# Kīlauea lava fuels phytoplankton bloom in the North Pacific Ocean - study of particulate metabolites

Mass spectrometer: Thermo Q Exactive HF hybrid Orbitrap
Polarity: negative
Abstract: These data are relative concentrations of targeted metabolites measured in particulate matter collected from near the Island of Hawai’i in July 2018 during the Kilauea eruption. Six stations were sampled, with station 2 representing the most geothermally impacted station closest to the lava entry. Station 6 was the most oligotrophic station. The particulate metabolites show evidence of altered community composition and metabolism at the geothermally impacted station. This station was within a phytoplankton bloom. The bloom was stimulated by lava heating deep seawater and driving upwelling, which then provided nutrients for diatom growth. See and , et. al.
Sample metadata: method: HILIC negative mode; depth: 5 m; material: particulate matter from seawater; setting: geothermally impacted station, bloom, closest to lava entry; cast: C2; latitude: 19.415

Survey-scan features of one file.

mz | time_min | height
61.0095 | 11.77 | 8.6e4
219.0508 | 11.79 | 2.9e5
228.0702 | 11.79 | 6.4e4
157.0500 | 11.79 | 6.0e4
60.9666 | 11.81 | 1.7e5
134.9597 | 11.81 | 1.5e5
168.9036 | 11.81 | 6.0e4
214.8325 | 11.81 | 4.3e4
133.9842 | 11.82 | 4.3e4
206.9522 | 11.84 | 1.3e5
164.9388 | 11.84 | 1.3e5
150.9374 | 11.84 | 1.2e5
112.9221 | 11.84 | 6.2e4
214.9334 | 11.85 | 6.5e4
190.9184 | 11.87 | 1.5e5
188.9540 | 11.87 | 7.1e4
134.9810 | 11.87 | 6.2e4
207.9534 | 11.87 | 5.0e4
60.8700 | 11.88 | 2.6e5
60.9748 | 11.88 | 8.1e4
148.9611 | 11.90 | 3.3e5
61.1145 | 11.90 | 2.7e5
132.9834 | 11.90 | 1.7e5
152.0346 | 11.90 | 1.0e5
240.8960 | 11.90 | 9.2e4
224.9187 | 11.90 | 5.9e4
150.9587 | 11.90 | 5.8e4
143.1069 | 11.92 | 2.1e5
256.8910 | 11.92 | 7.7e4
72.9920 | 11.92 | 6.6e4
148.1125 | 11.92 | 5.0e4
136.8909 | 11.93 | 3.1e5
84.0079 | 11.93 | 9.2e4
211.7862 | 11.93 | 7.6e4
174.9406 | 11.93 | 7.3e4
188.9813 | 11.93 | 6.1e4
117.9277 | 11.93 | 6.1e4
157.0501 | 11.93 | 5.6e4
233.1546 | 11.97 | 7.3e4
195.9055 | 11.97 | 6.1e4
117.0911 | 11.97 | 5.6e4
60.8695 | 11.98 | 2.9e5
60.9668 | 11.98 | 1.8e5
223.7982 | 11.98 | 8.5e4
149.9619 | 11.98 | 6.1e4
61.0268 | 12.00 | 1.5e5
96.9764 | 12.00 | 1.2e5
111.0189 | 12.00 | 7.0e4
98.0237 | 12.00 | 6.4e4
181.0475 | 12.01 | 1.5e5
146.0450 | 12.01 | 9.4e4
138.0412 | 12.01 | 8.9e4
104.0343 | 12.01 | 8.0e4
139.0315 | 12.03 | 2.6e5
85.0284 | 12.03 | 8.7e4
211.9312 | 12.03 | 7.6e4
99.9247 | 12.03 | 4.2e4
258.9215 | 12.04 | 5.3e4
61.1146 | 12.06 | 3.5e5
103.0390 | 12.06 | 8.7e4
391.0218 | 12.06 | 6.8e4
176.9563 | 12.06 | 6.5e4
60.8703 | 12.07 | 3.4e5
74.0236 | 12.07 | 2.7e5
61.0269 | 12.07 | 1.6e5
350.0448 | 12.07 | 8.8e4
134.0462 | 12.07 | 7.6e4
157.0863 | 12.07 | 5.7e4
61.0359 | 12.09 | 1.5e5
166.0500 | 12.09 | 6.7e4
214.8325 | 12.09 | 6.2e4
283.6297 | 12.09 | 4.7e4
60.9567 | 12.11 | 1.7e5
133.0174 | 12.11 | 7.7e4
151.0392 | 12.11 | 5.9e4
249.9704 | 12.12 | 1.6e5
227.7806 | 12.12 | 1.1e5
199.1700 | 12.12 | 7.8e4
221.8006 | 12.12 | 6.3e4
195.8108 | 12.14 | 6.1e4
112.9221 | 12.17 | 6.5e4
254.0289 | 12.17 | 5.9e4
287.9725 | 12.17 | 5.5e4
270.0066 | 12.19 | 9.3e4
229.0483 | 12.19 | 8.1e4
175.0607 | 12.19 | 8.1e4
211.7862 | 12.19 | 8.0e4
140.9647 | 12.19 | 7.7e4
215.7812 | 12.19 | 6.5e4
222.7914 | 12.19 | 6.5e4
222.9299 | 12.20 | 1.7e5
129.0548 | 12.20 | 8.3e4
144.0659 | 12.20 | 5.9e4
156.9425 | 12.23 | 1.2e5
94.9631 | 12.23 | 9.5e4
92.9269 | 12.25 | 1.6e5
195.8108 | 12.25 | 5.7e4
145.0498 | 12.27 | 9.4e4
256.8909 | 12.27 | 6.9e4
190.9745 | 12.27 | 4.3e4
